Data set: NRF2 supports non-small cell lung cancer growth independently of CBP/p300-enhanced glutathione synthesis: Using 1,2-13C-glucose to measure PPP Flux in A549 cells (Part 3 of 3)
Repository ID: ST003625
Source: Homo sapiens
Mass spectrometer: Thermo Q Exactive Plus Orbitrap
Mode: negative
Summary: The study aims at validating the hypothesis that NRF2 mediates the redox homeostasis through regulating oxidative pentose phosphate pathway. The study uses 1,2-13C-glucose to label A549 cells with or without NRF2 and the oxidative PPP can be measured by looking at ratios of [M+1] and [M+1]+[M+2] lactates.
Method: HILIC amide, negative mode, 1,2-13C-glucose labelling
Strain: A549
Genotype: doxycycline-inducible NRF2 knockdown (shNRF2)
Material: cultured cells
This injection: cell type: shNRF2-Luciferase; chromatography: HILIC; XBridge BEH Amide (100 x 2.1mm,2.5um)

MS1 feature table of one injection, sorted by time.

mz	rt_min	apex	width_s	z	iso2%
115.003	3.26	7.9e5	3	-	-
116.983	3.26	7.0e5	1	-	-
371.105	3.26	7.0e5	1	-	-
127.896	3.26	6.8e5	13	-	-
210.842	3.26	6.5e5	2	-	-
306.953	3.26	6.4e5	2	-	-
88.003	3.26	6.2e5	3	-	-
275.036	3.26	6.1e5	2	-	-
305.010	3.26	5.9e5	2	-	-
270.976	3.26	5.8e5	2	-	-
231.087	3.26	5.7e5	3	-	-
129.055	3.26	5.5e5	13	-	-
144.040	3.26	5.1e5	2	-	-
272.795	3.26	5.0e5	2	-	-
398.104	3.26	4.9e5	2	-	-
272.982	3.26	4.9e5	1	-	-
252.993	3.26	4.6e5	2	-	-
118.968	3.26	4.5e5	3	-	-
192.998	3.26	4.5e5	2	-	-
73.028	3.26	4.1e5	4	-	-
161.081	3.26	3.9e5	3	-	-
156.029	3.26	3.5e5	2	-	-
123.901	3.27	3.3e6	2	-	-
114.935	3.27	1.6e6	1	-	-
135.894	3.27	1.5e6	2	-	-
346.872	3.27	1.4e6	2	-	-
268.801	3.27	1.3e6	3	-	-
185.045	3.27	1.2e6	2	-	-
87.008	3.27	1.1e6	22	-	-
169.833	3.27	1.1e6	2	-	-
283.264	3.27	1.0e6	7	1	-
348.870	3.27	1.0e6	3	-	-
111.055	3.27	8.7e5	2	-	-
125.898	3.27	7.8e5	2	-	-
287.144	3.27	7.4e5	3	-	-
171.831	3.27	6.6e5	2	-	-
245.975	3.27	6.4e5	2	-	-
227.007	3.27	5.9e5	2	-	-
243.968	3.27	5.4e5	2	-	-
135.970	3.27	5.4e5	12	-	-
270.058	3.27	4.4e5	1	-	-
326.760	3.27	4.3e5	2	-	-
74.023	3.27	3.9e5	3	-	-
239.077	3.27	3.5e5	4	-	-
255.233	3.27	1.3e6	8	-	-
167.836	3.27	1.1e6	2	-	-
294.032	3.27	1.1e6	2	-	-
270.798	3.27	1.1e6	2	-	-
173.033	3.27	8.3e5	4	-	-
266.804	3.27	8.1e5	2	-	-
219.033	3.27	4.5e5	1	-	-
173.003	3.27	4.5e5	2	-	-
260.150	3.27	4.1e5	1	-	-
84.950	3.27	4.1e5	3	-	-
223.798	3.27	4.1e5	2	-	-
157.086	3.27	3.8e5	2	-	-
61.017	3.27	2.7e6	6	-	-
104.953	3.27	3.4e5	6	-	-
155.001	3.28	9.0e5	4	-	-
194.905	3.28	7.6e5	2	-	-
328.757	3.28	4.1e5	3	-	-
103.002	3.28	1.4e6	3	-	-
116.927	3.28	1.3e6	2	-	-
102.956	3.28	8.2e5	7	-	-
61.987	3.29	2.2e6	8	-	-
212.979	3.29	2.2e6	21	-	-
187.048	3.29	4.3e5	10	-	-
123.901	3.29	4.1e6	3	-	-
116.933	3.29	1.7e6	10	-	-
148.979	3.29	9.0e5	15	-	-
125.899	3.30	1.7e6	6	-	-
146.965	3.30	7.5e5	5	-	-
119.946	3.30	3.9e5	8	-	-
60.016	3.31	3.7e6	1	-	-
112.984	3.31	4.2e6	3	-	-
114.935	3.32	3.7e6	5	1	-
140.985	3.32	4.6e5	5	-	-
91.059	3.33	7.4e5	1	-	-
200.092	3.33	5.5e5	3	-	-
166.050	3.34	4.6e5	4	-	-
112.984	3.35	5.1e6	2	-	-
123.901	3.35	3.5e6	3	-	-
146.982	3.35	2.4e6	15	-	-
176.008	3.35	1.9e6	9	-	-
174.001	3.35	2.9e6	8	1	-
188.041	3.35	8.8e5	4	-	-
244.103	3.35	7.9e5	3	-	-
242.096	3.35	7.0e5	3	-	-
245.106	3.35	3.7e5	3	-	-
65.013	3.35	1.7e6	13	-	-
152.064	3.35	1.1e6	3	-	-
189.055	3.35	4.0e5	9	-	-
187.038	3.36	6.8e5	7	-	-
154.070	3.36	4.0e5	4	-	-
190.047	3.36	3.8e5	5	-	-
146.081	3.37	3.5e5	3	-	-
254.080	3.37	1.4e6	2	1	28
276.062	3.37	3.8e5	2	-	-
332.124	3.38	1.3e6	2	1	-
337.906	3.38	7.3e5	6	-	-
123.901	3.38	3.3e6	3	-	-
330.117	3.38	1.7e6	3	1	-
286.091	3.39	3.7e5	2	-	-
140.985	3.39	5.4e5	6	-	-
147.044	3.40	9.2e5	1	-	-
91.058	3.40	1.5e6	2	-	-
125.899	3.41	1.4e6	4	-	-
261.055	3.41	6.5e5	1	-	-
243.062	3.41	6.2e5	3	-	-
399.250	3.41	5.1e5	2	-	-
249.079	3.41	3.4e5	3	-	-
222.030	3.41	3.8e5	3	-	-
246.075	3.41	3.7e5	3	-	-
232.059	3.42	2.0e6	3	1	-
91.002	3.42	1.7e6	3	-	-
91.058	3.42	1.3e6	1	-	-
147.044	3.42	1.3e6	3	-	-
151.060	3.42	1.0e6	4	-	-
243.099	3.42	7.2e5	4	-	-
307.047	3.42	5.7e5	7	-	-
153.067	3.42	4.6e5	7	-	-
357.068	3.42	3.4e5	7	-	-
276.085	3.42	3.4e6	3	1	4
278.092	3.42	2.2e6	3	-	-
241.093	3.42	6.5e5	4	-	-
315.096	3.42	4.4e5	3	-	-
310.057	3.42	3.9e5	6	-	-
327.000	3.42	3.7e5	2	-	-
271.070	3.43	6.4e5	3	-	-
346.142	3.43	5.4e5	3	-	-
127.000	3.43	3.3e6	6	-	-
125.899	3.43	1.1e6	1	-	-
127.025	3.43	6.8e5	2	-	-
309.054	3.43	4.6e5	8	-	-
131.090	3.44	4.4e6	1	-	-
314.128	3.45	1.2e6	7	-	-
279.080	3.45	6.6e5	3	-	-
150.986	3.45	6.0e5	5	-	-
204.048	3.45	2.1e6	12	-	-
244.108	3.45	1.0e6	3	-	-
315.059	3.45	6.8e5	11	-	-
198.074	3.46	3.3e6	3	-	-
324.993	3.46	4.0e5	15	-	-
134.046	3.46	4.3e6	13	-	-
92.927	3.46	1.5e6	2	-	-
217.030	3.46	1.3e6	2	-	-
310.115	3.46	9.8e5	5	1	-
162.838	3.46	8.4e5	2	-	-
258.066	3.46	7.2e5	1	-	-
281.087	3.46	4.0e5	4	-	-
87.019	3.47	3.2e6	4	-	-
312.121	3.47	2.1e6	4	1	-
242.101	3.47	1.9e6	3	-	-
144.066	3.47	8.7e5	3	-	-
199.033	3.47	6.8e5	4	-	-
212.090	3.47	5.2e5	3	-	-
131.083	3.47	4.4e5	3	-	-
137.035	3.47	4.4e5	3	-	-
202.108	3.47	4.2e5	3	-	-
317.065	3.47	6.0e5	6	-	-
313.052	3.47	4.2e5	8	-	-
317.127	3.47	4.1e5	2	-	-
353.193	3.48	4.9e5	3	-	-
91.033	3.49	1.5e6	4	1	-
173.081	3.49	7.7e5	2	-	-
383.046	3.49	5.9e5	6	-	-
91.058	3.49	1.9e6	1	-	-
226.111	3.49	1.7e6	6	-	-
130.093	3.49	3.7e5	3	-	-
317.147	3.49	1.3e6	5	-	-
128.034	3.49	5.8e5	10	-	-
158.014	3.49	5.0e5	11	-	-
91.027	3.50	1.4e6	3	-	-
268.104	3.50	1.3e6	6	-	-
346.872	3.50	5.8e5	7	-	-
271.032	3.50	4.2e5	10	-	-
91.002	3.50	2.0e6	4	-	-
197.807	3.50	1.2e6	2	-	-
195.810	3.50	9.3e5	2	-	-
162.838	3.50	9.2e5	1	-	-
199.804	3.50	5.5e5	3	-	-
264.085	3.50	5.2e5	1	-	-
261.055	3.50	4.7e5	1	-	-
295.040	3.50	4.5e5	1	-	-
225.108	3.51	7.2e5	5	-	-
436.085	3.51	6.1e5	5	-	-
318.150	3.52	1.8e6	5	-	-
132.057	3.52	6.3e5	2	-	-
270.111	3.52	5.4e5	6	-	-
130.050	3.52	2.3e6	5	-	-
135.067	3.53	3.9e5	1	-	-
88.039	3.54	9.7e5	4	-	-
337.906	3.55	6.1e5	8	-	-
132.057	3.55	3.4e5	3	-	-
125.899	3.55	1.2e6	6	-	-
355.118	3.55	3.7e5	3	-	-
159.018	3.57	3.9e6	11	-	-
127.000	3.57	2.2e6	3	-	-
111.019	3.57	2.1e6	15	-	-
270.091	3.57	1.2e6	6	-	-
